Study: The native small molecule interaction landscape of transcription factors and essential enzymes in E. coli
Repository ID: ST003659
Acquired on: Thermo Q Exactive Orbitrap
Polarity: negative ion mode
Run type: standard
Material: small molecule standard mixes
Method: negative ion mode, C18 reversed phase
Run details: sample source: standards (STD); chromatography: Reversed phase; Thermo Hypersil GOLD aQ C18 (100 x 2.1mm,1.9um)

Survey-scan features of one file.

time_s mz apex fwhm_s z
373 660.798 6.7e4 39 -
373 342.944 5.4e4 6 -
374 704.767 8.7e4 79 -
374 442.860 7.8e4 73 -
374 940.723 5.3e4 9 -
374 578.802 5.2e4 10 -
375 662.832 1.1e5 97 -
375 397.368 9.8e4 10 -
375 457.316 9.6e4 14 -
375 598.815 8.7e4 84 -
375 309.910 8.2e4 94 -
375 453.395 7.2e4 16 -
376 485.154 8.9e4 4 -
376 355.197 6.7e4 4 -
376 631.090 6.6e4 5 -
376 912.717 6.2e4 9 -
376 326.936 5.9e4 62 -
376 341.305 5.3e4 17 -
376 199.097 4.8e4 16 -
376 702.805 4.6e4 7 -
376 473.279 4.2e4 8 -
377 535.873 7.5e4 117 -
377 409.190 7.5e4 5 -
377 765.778 6.8e4 20 -
377 406.891 6.3e4 10 -
377 747.799 5.4e4 9 -
378 652.792 9.6e4 43 -
378 371.872 6.7e4 30 -
379 433.331 8.3e4 5 -
379 978.704 6.9e4 27 -
379 469.389 6.7e4 12 -
379 293.928 5.8e4 40 -
379 732.817 5.7e4 30 -
379 495.405 5.4e4 10 -
379 794.790 8.8e4 65 -
379 878.754 7.1e4 16 -
379 449.239 6.0e4 12 -
379 667.775 5.9e4 14 -
379 576.807 5.8e4 9 -
379 510.834 5.4e4 6 -
380 554.802 1.1e5 96 -
380 606.817 9.6e4 155 -
380 696.788 8.2e4 65 -
380 543.179 7.6e4 32 -
380 323.884 7.5e4 41 -
380 814.719 6.3e4 24 -
380 684.762 6.3e4 9 -
380 628.809 6.2e4 11 -
380 453.842 5.8e4 7 -
380 405.212 5.7e4 11 -
380 605.809 5.0e4 9 -
380 481.389 4.7e4 5 -
381 338.954 6.8e4 33 -
381 276.970 6.0e4 16 -
381 228.963 5.2e4 9 -
381 584.798 5.0e4 9 -
381 325.274 4.7e4 8 -
382 544.857 8.8e4 148 -
382 514.863 6.8e4 65 -
382 964.670 5.7e4 19 -
382 453.358 5.4e4 7 -
383 476.860 9.1e4 49 -
383 590.841 7.2e4 33 -
383 672.795 6.7e4 10 -
383 376.894 5.6e4 8 -
383 311.222 4.5e4 9 -
384 810.768 1.1e5 91 -
384 750.759 7.6e4 42 -
384 552.846 7.4e4 103 -
384 325.940 6.6e4 64 -
384 175.967 5.4e4 22 -
385 586.815 7.9e4 48 -
385 465.394 6.5e4 18 -
385 577.802 6.2e4 5 -
385 604.857 6.1e4 20 -
385 912.714 5.6e4 7 -
385 277.967 5.3e4 21 -
386 651.795 1.1e5 154 -
386 781.754 7.3e4 44 -
386 387.202 6.9e4 68 -
387 734.761 1.1e5 37 -
387 409.368 1.0e5 14 -
387 289.949 9.4e4 82 -
387 385.296 8.5e4 102 -
387 850.749 6.4e4 23 -
387 702.804 5.5e4 5 -
388 485.348 7.4e4 14 -
388 214.948 6.0e4 146 -
389 413.327 6.8e4 30 -
389 505.265 6.2e4 10 -
389 263.930 5.1e4 22 -
390 355.321 9.1e4 19 -
390 291.946 6.1e4 13 -
390 455.141 5.9e4 65 -
390 244.946 5.6e4 26 -
390 421.207 4.9e4 8 -
391 569.156 1.1e5 7 -
391 481.425 1.1e5 24 -
391 307.910 1.1e5 110 -
391 761.085 1.0e5 8 -
391 424.885 9.7e4 136 -
391 827.072 9.3e4 5 -
391 521.164 7.9e4 5 -
391 695.088 7.8e4 7 -
391 214.989 7.6e4 139 -
391 845.059 6.6e4 5 -
392 425.400 1.1e5 10 -
392 471.175 1.1e5 5 -
392 365.235 1.1e5 6 -
392 601.132 1.1e5 7 -
392 461.003 9.9e4 7 -
392 661.525 9.9e4 11 -
392 699.114 9.0e4 7 -
392 433.209 9.0e4 7 -
392 470.215 8.8e4 6 -
392 351.220 8.3e4 6 -
392 781.079 7.5e4 7 -
392 266.873 7.4e4 5 -
392 411.347 7.3e4 21 -
393 499.363 1.1e5 11 -
393 439.198 9.8e4 7 -
393 619.105 9.1e4 7 -
393 377.158 8.4e4 6 -
393 415.233 8.2e4 57 -
393 579.145 8.0e4 8 -
393 745.106 7.7e4 5 -
393 736.775 7.5e4 21 -
393 331.284 7.5e4 26 -
393 304.771 7.4e4 15 -
393 560.950 6.5e4 7 -
393 266.924 5.3e4 10 -
393 225.112 5.1e4 8 -
393 389.217 5.1e4 8 -
394 555.140 9.3e4 7 -
394 760.089 7.6e4 7 -
395 311.259 5.6e4 14 -
395 523.435 7.7e4 19 -
396 479.410 1.1e5 19 -
396 525.186 9.4e4 8 -
396 696.787 7.1e4 18 -
396 495.405 6.7e4 12 -
397 395.228 1.1e5 8 -
397 425.363 1.0e5 13 -
397 671.121 9.1e4 10 -
397 367.321 7.8e4 14 -
397 605.807 5.6e4 8 -
398 397.225 1.1e5 8 -
398 638.777 7.1e4 25 -
398 388.937 7.0e4 27 -
398 454.272 6.7e4 18 -
398 809.768 6.6e4 8 -
399 830.762 9.8e4 71 -
399 912.714 6.2e4 9 -
399 349.236 6.0e4 6 -
399 323.884 5.6e4 6 -
399 666.828 5.1e4 10 -
400 454.860 8.0e4 36 -
400 765.777 7.6e4 21 -
400 271.227 6.8e4 100 -
400 698.779 6.5e4 22 -
400 161.979 5.9e4 8 -
401 495.441 8.8e4 21 -
401 894.736 8.2e4 99 -
401 598.815 7.8e4 68 -
401 410.869 5.3e4 20 -
403 704.768 6.6e4 21 -
403 850.746 6.4e4 10 -
403 469.389 5.6e4 7 -
404 720.788 7.4e4 8 -
404 304.774 6.4e4 12 -
404 416.324 5.6e4 9 -
405 652.793 7.7e4 40 -
405 736.776 6.4e4 7 -
405 495.405 5.1e4 11 -
405 866.727 4.7e4 9 -
406 529.163 1.1e5 13 -
406 373.904 8.0e4 24 -
406 750.796 7.4e4 26 -
406 463.218 5.4e4 8 -
406 523.275 5.4e4 11 -
408 439.378 1.1e5 27 -
408 391.288 8.4e4 24 -
408 514.863 6.9e4 16 -
408 574.809 6.6e4 6 -
408 850.690 6.4e4 10 -
409 507.441 8.6e4 12 -
409 876.755 8.5e4 78 -
409 832.764 7.2e4 13 -
409 573.225 6.8e4 20 -
409 242.176 6.6e4 15 -
409 507.280 5.8e4 9 -
409 463.254 5.5e4 13 -
410 834.762 7.6e4 21 -
411 492.830 7.6e4 78 -
411 567.462 7.4e4 22 -
411 279.908 6.5e4 52 -
411 451.379 6.2e4 11 -
411 520.890 5.3e4 9 -
411 809.769 5.2e4 8 -
412 782.753 8.0e4 24 -
